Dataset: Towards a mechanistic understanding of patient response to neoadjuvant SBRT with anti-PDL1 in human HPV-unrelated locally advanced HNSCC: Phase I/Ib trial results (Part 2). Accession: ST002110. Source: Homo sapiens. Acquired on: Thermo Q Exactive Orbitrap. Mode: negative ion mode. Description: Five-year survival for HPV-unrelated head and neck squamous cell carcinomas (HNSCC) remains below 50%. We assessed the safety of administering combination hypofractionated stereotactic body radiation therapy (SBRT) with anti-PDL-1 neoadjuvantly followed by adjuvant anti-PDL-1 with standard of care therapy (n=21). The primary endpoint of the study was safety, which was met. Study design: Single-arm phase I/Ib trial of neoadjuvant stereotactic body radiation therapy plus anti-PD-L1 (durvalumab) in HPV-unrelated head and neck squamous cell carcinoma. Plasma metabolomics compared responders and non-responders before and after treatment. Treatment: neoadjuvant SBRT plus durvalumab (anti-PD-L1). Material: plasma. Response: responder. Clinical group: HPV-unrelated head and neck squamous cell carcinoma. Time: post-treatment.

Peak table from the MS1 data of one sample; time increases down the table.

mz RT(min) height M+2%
132.899 3.79 6.7e4 -
295.807 3.79 6.6e4 -
253.809 3.79 6.2e4 -
119.060 3.79 6.1e4 -
183.067 3.79 6.0e4 -
281.249 3.79 5.6e4 -
229.144 3.79 5.3e4 -
215.128 3.79 5.1e4 -
142.040 3.79 5.1e4 -
125.899 3.79 5.1e4 -
540.331 3.79 5.0e4 -
315.181 3.79 4.7e4 -
156.056 3.79 4.5e4 -
137.891 3.79 4.2e4 -
203.128 3.79 3.9e4 -
158.046 3.79 3.7e4 -
259.155 3.79 3.4e4 -
144.976 3.79 3.1e4 -
227.128 3.79 3.0e4 -
156.000 3.79 3.0e4 -
228.160 3.79 2.7e4 -
236.992 3.79 2.6e4 -
558.333 3.79 2.5e4 -
169.086 3.79 2.3e4 -
245.139 3.79 2.3e4 -
526.315 3.79 2.2e4 -
243.124 3.79 2.2e4 -
231.937 3.79 2.1e4 -
290.903 3.79 2.1e4 -
257.139 3.79 1.9e4 -
253.217 3.79 1.7e4 -
173.117 3.80 1.0e5 -
185.117 3.80 5.0e4 -
145.086 3.80 4.9e4 -
180.940 3.80 4.4e4 -
142.980 3.80 3.6e4 -
199.133 3.80 3.0e4 -
269.176 3.80 2.9e4 -
88.039 3.80 2.7e4 -
145.031 3.80 2.5e4 -
283.191 3.80 1.1e5 -
282.207 3.80 9.5e4 -
187.133 3.80 7.9e4 -
256.236 3.80 5.1e4 -
347.003 3.80 5.0e4 -
285.207 3.80 3.1e4 -
329.288 3.80 2.9e4 -
215.165 3.80 2.4e4 -
112.936 3.80 2.3e4 -
213.149 3.80 2.3e4 -
957.365 3.80 2.0e4 -
963.700 3.80 1.9e4 -
158.892 3.81 8.8e4 -
156.996 3.81 6.3e4 -
231.123 3.81 5.4e4 -
174.991 3.81 3.0e4 -
229.180 3.81 2.1e4 -
201.149 3.82 4.1e4 -
196.885 3.82 3.5e4 -
164.888 3.82 2.7e4 -
118.941 3.82 2.4e4 -
376.226 3.82 2.4e4 -
227.165 3.82 1.8e4 -
177.948 3.82 1.6e4 -
176.948 3.82 1.6e5 -
76.969 3.82 1.5e5 -
236.916 3.82 9.1e4 -
964.477 3.82 2.4e4 -
93.000 3.82 1.8e4 -
97.974 3.82 1.8e4 -
162.888 3.82 1.6e4 -
237.915 3.82 1.4e4 -
238.911 3.83 8.6e4 -
348.001 3.83 7.0e4 -
204.903 3.83 3.7e4 -
285.989 3.83 3.6e4 -
243.196 3.83 2.7e4 -
198.905 3.83 2.5e4 -
201.904 3.83 2.3e4 -
164.010 3.83 2.1e4 -
348.997 3.83 1.8e4 -
287.223 3.83 1.8e4 -
308.956 3.83 1.6e4 -
206.905 3.83 1.5e4 -
232.978 3.83 1.4e4 -
84.020 3.83 1.2e4 -
433.236 3.83 1.1e4 -
158.892 3.84 1.6e5 -
171.138 3.84 9.6e4 -
580.326 3.84 8.8e4 -
178.944 3.84 8.6e4 -
584.357 3.84 7.5e4 -
231.160 3.84 4.5e4 -
307.958 3.84 4.2e4 -
606.341 3.84 3.3e4 -
590.347 3.84 2.8e4 -
246.939 3.84 2.5e4 -
202.902 3.84 2.5e4 -
352.856 3.84 2.4e4 -
269.212 3.84 2.4e4 -
